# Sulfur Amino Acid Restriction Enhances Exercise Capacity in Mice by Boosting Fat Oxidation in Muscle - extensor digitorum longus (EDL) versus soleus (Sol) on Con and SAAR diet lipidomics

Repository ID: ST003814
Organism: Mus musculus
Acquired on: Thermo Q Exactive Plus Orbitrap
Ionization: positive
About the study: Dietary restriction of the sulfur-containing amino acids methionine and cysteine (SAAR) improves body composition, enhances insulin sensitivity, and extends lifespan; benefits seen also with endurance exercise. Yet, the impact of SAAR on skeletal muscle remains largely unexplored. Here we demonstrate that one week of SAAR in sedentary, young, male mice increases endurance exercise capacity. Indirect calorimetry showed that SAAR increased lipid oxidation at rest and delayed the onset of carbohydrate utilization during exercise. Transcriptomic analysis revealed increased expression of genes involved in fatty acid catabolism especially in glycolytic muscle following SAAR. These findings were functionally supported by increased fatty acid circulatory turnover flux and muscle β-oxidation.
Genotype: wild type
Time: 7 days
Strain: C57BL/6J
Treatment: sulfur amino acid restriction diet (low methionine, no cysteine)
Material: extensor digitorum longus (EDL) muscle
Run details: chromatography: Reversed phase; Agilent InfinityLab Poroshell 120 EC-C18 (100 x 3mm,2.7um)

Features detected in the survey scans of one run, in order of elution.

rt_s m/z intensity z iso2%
357 804.253 7.6e5 2 -
357 782.240 6.3e5 2 -
357 804.504 6.1e5 - -
357 792.996 5.9e5 2 -
357 629.399 5.8e5 - -
357 793.246 5.6e5 2 -
357 638.204 4.6e5 - -
357 620.593 4.3e5 - -
357 781.989 4.3e5 2 -
357 611.788 4.1e5 - -
357 770.982 4.0e5 2 -
357 647.009 3.9e5 - -
357 620.794 3.8e5 - -
357 656.216 3.0e5 - -
357 638.003 2.6e5 - -
357 611.588 2.6e5 - -
357 629.198 2.6e5 - -
359 826.266 6.5e5 2 -
359 815.259 6.3e5 2 -
359 826.517 6.0e5 - -
359 673.425 5.5e5 - -
359 664.820 4.8e5 - -
359 655.814 4.8e5 - -
359 647.210 4.7e5 - -
359 664.620 4.6e5 - -
359 837.022 4.3e5 2 -
359 629.599 4.1e5 - -
359 647.410 3.6e5 - -
359 656.015 3.6e5 - -
359 826.015 3.5e5 - -
359 646.809 3.1e5 - -
359 655.614 2.8e5 - -
359 691.436 2.7e5 - -
359 629.800 2.5e5 - -
360 837.273 6.5e5 2 -
360 848.279 5.3e5 2 -
360 859.286 5.0e5 2 -
360 691.236 4.9e5 - -
360 815.009 4.5e5 2 -
360 700.041 4.2e5 - -
360 682.430 3.8e5 - -
360 848.028 3.3e5 2 -
360 804.002 2.9e5 1 -
360 699.640 2.7e5 - -
360 682.631 2.5e5 - -
360 717.250 2.5e5 - -
362 266.173 5.5e5 - -
362 717.652 5.4e5 - -
362 679.315 5.3e5 - -
362 699.841 5.1e5 - -
362 870.293 5.0e5 2 -
362 682.230 4.9e5 - -
362 892.305 4.9e5 2 -
362 691.035 4.8e5 - -
362 870.042 4.0e5 2 -
362 726.256 3.7e5 - -
362 903.312 3.6e5 2 -
362 717.451 3.5e5 - -
362 859.035 3.3e5 2 -
362 753.352 3.3e5 - -
362 743.867 3.3e5 - -
362 735.062 3.1e5 - -
362 700.242 3.0e5 - -
362 903.062 3.0e5 2 -
362 717.852 3.0e5 - -
362 593.711 2.8e5 - -
362 673.826 2.7e5 - -
362 579.036 2.7e5 - -
362 600.882 2.7e5 - -
362 718.053 2.6e5 - -
362 682.030 2.5e5 - -
362 593.544 2.4e5 - -
363 822.433 7.0e5 1 -
363 605.278 6.9e5 1 -
363 708.846 4.6e5 - -
363 914.318 4.0e5 - -
363 881.299 4.0e5 2 -
363 735.262 3.7e5 - -
363 708.646 3.6e5 - -
363 752.672 3.4e5 - -
363 914.570 3.2e5 - -
363 925.576 3.0e5 - -
363 896.470 2.8e5 - -
363 726.658 2.8e5 - -
363 744.067 2.7e5 - -
363 704.370 2.5e5 - -
363 683.405 2.5e5 - -
363 892.054 2.4e5 2 -
363 925.325 2.4e5 - -
364 748.396 1.4e6 1 -
364 315.159 1.4e6 1 -
364 752.872 2.8e5 - -
364 881.048 2.7e5 2 -
366 537.879 6.8e5 - -
366 527.290 4.4e5 - -
371 302.196 1.5e6 1 -
371 316.248 1.0e6 - -
371 327.159 7.1e5 - -
371 307.151 4.2e5 - -
373 358.259 1.3e6 1 -
373 384.274 1.0e6 - -
373 330.227 4.9e5 - -
374 542.281 5.5e5 - -
374 353.172 3.3e5 - -
376 693.330 4.1e5 - -
377 619.294 9.2e5 1 -
377 762.412 5.4e5 - -
377 597.368 3.8e5 - -
377 616.318 2.9e5 - -
378 622.380 2.2e6 1 -
378 688.375 1.7e6 1 -
378 545.257 1.4e6 1 -
378 744.401 1.1e6 1 -
378 496.275 5.6e5 - -
378 607.294 4.2e5 - -
378 749.356 3.5e5 - -
378 352.196 3.2e5 - -
378 346.222 2.4e5 - -
380 536.343 1.9e6 1 -
380 468.244 1.2e6 - -
380 610.380 1.2e6 1 -
380 429.248 1.0e6 - -
380 533.257 8.3e5 - -
380 602.338 6.0e5 - -
380 675.320 5.7e5 - -
380 584.364 5.6e5 - -
380 556.333 5.5e5 - -
380 570.312 5.0e5 - -
380 496.239 4.9e5 - -
380 454.228 4.6e5 - -
380 457.204 4.6e5 - -
380 535.331 4.3e5 - -
380 509.315 4.2e5 - -
380 697.420 3.7e5 - -
380 344.243 3.2e5 - -
380 588.338 3.1e5 - -
380 692.421 2.9e5 - -
380 679.409 2.8e5 - -
381 670.364 2.2e6 - -
381 746.417 1.3e6 - -
381 471.220 1.1e6 - -
381 311.127 8.9e5 - -
381 261.109 8.9e5 - -
381 453.253 6.7e5 - -
381 686.359 6.7e5 - -
381 342.264 5.8e5 - -
381 605.373 3.1e5 - -
383 528.302 1.0e6 - -
383 677.335 7.3e5 - -
383 491.305 3.7e5 - -
384 317.174 5.6e5 - -
385 606.385 1.3e6 - -
385 325.143 1.1e6 - -
385 360.180 7.5e5 - -
385 343.154 5.5e5 - -
385 372.274 5.3e5 - -
387 532.348 2.0e6 1 -
387 506.332 2.0e6 1 -
387 394.207 1.9e6 - -
387 459.220 1.6e6 - -
387 397.183 1.5e6 - -
387 612.322 1.2e6 - -
387 568.296 1.1e6 - -
387 603.299 1.0e6 - -
387 406.207 8.5e5 - -
387 270.315 8.5e5 - -
387 673.384 8.5e5 - -
387 680.422 8.4e5 - -
387 480.244 7.8e5 - -
387 671.368 7.4e5 - -
387 415.232 7.2e5 - -
387 601.283 7.0e5 - -
387 654.406 6.2e5 - -
387 820.454 5.4e5 - -
387 661.340 5.3e5 - -
387 442.337 5.1e5 - -
387 477.325 4.8e5 - -
387 690.406 4.8e5 - -
387 397.222 4.7e5 - -
387 419.242 4.5e5 - -
387 662.375 4.4e5 - -
387 433.299 4.3e5 - -
387 518.369 4.1e5 - -
387 400.305 4.1e5 - -
387 560.306 4.0e5 - -
388 896.469 2.2e6 1 -
388 538.286 1.9e6 - -
388 376.211 1.8e6 - -
388 364.196 1.5e6 - -
388 827.388 7.9e5 - -
388 600.359 6.4e5 - -
388 591.299 6.4e5 - -
388 352.196 6.3e5 - -
388 778.406 5.9e5 - -
388 664.427 5.3e5 - -
388 804.459 4.6e5 - -
390 368.279 1.5e6 - -
390 704.370 1.2e6 - -
390 660.380 9.8e5 - -
390 604.354 8.3e5 - -
